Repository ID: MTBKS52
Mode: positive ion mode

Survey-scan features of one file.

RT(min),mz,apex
0.71,445.807,5.5e1
0.71,582.845,5.3e1
0.71,726.802,4.4e1
0.71,814.747,4.3e1
0.71,583.855,4.2e1
0.71,446.800,4.2e1
0.71,783.771,4.2e1
0.71,110.322,4.2e1
0.71,453.871,4.1e1
0.71,265.922,3.9e1
0.71,698.805,3.9e1
0.71,115.992,3.5e1
0.71,646.776,3.5e1
0.71,185.955,3.4e1
0.71,897.734,3.1e1
0.71,116.991,3.1e1
0.71,926.742,2.5e1
0.71,170.068,2.2e1
0.72,701.743,8.9e1
0.72,555.823,8.9e1
0.72,556.822,7.6e1
0.72,756.783,6.8e1
0.72,215.911,6.6e1
0.72,244.864,6.5e1
0.72,483.823,5.5e1
0.72,868.762,4.4e1
0.72,787.755,4.3e1
0.72,263.923,3.9e1
0.72,133.003,3.9e1
0.72,683.769,3.8e1
0.72,105.010,3.3e1
0.72,729.790,3.2e1
0.72,468.876,2.9e1
0.72,512.773,2.8e1
0.72,272.937,2.5e1
0.72,400.914,1.6e1
0.73,129.035,6.4e1
0.73,497.878,5.0e1
0.73,123.044,4.7e1
0.73,482.828,4.4e1
0.73,682.781,2.9e1
0.74,149.955,2.2e1
0.74,110.549,1.8e1
0.78,190.911,8.3e1
0.79,358.819,7.3e1
0.79,276.866,5.2e1
0.79,207.887,8.0e1
0.85,120.069,6.2e1
0.85,131.056,5.5e1
0.92,1227.268,3.8e1
0.93,289.081,7.8e1
0.93,261.030,6.8e1
0.93,1189.337,5.4e1
0.93,187.107,5.1e1
0.93,867.707,5.0e1
0.93,109.033,4.5e1
0.93,115.045,2.7e1
0.93,631.103,2.7e1
0.94,664.141,8.2e1
0.94,134.047,6.0e1
0.94,152.057,6.0e1
0.94,448.144,4.8e1
0.94,381.525,4.2e1
0.94,558.047,3.4e1
0.94,231.088,3.4e1
0.94,883.671,2.3e1
0.95,738.096,8.8e1
0.95,613.109,8.2e1
0.95,576.059,6.2e1
0.95,381.629,6.1e1
0.95,322.070,5.4e1
0.95,645.112,5.2e1
0.95,462.165,5.1e1
0.95,728.087,4.8e1
0.95,175.111,4.1e1
0.95,354.084,3.9e1
0.96,454.979,4.0e1
0.96,806.121,3.0e1
0.96,185.005,6.6e1
0.96,805.132,5.1e1
0.96,508.992,2.6e1
0.97,499.091,5.2e1
0.97,247.037,3.8e1
0.98,585.066,7.8e1
0.98,569.085,4.6e1
0.98,518.971,3.9e1
0.98,965.100,2.9e1
0.98,660.976,2.5e1
0.98,175.115,2.2e1
0.99,227.007,6.0e1
0.99,125.024,2.2e1
1.00,169.011,5.9e1
1.00,776.037,2.5e1
1.00,143.037,2.3e1
1.01,174.891,3.3e1
1.01,601.030,2.4e1
1.01,385.062,2.3e1
1.01,105.116,1.9e1
1.02,707.171,2.2e1
1.03,843.077,2.7e1
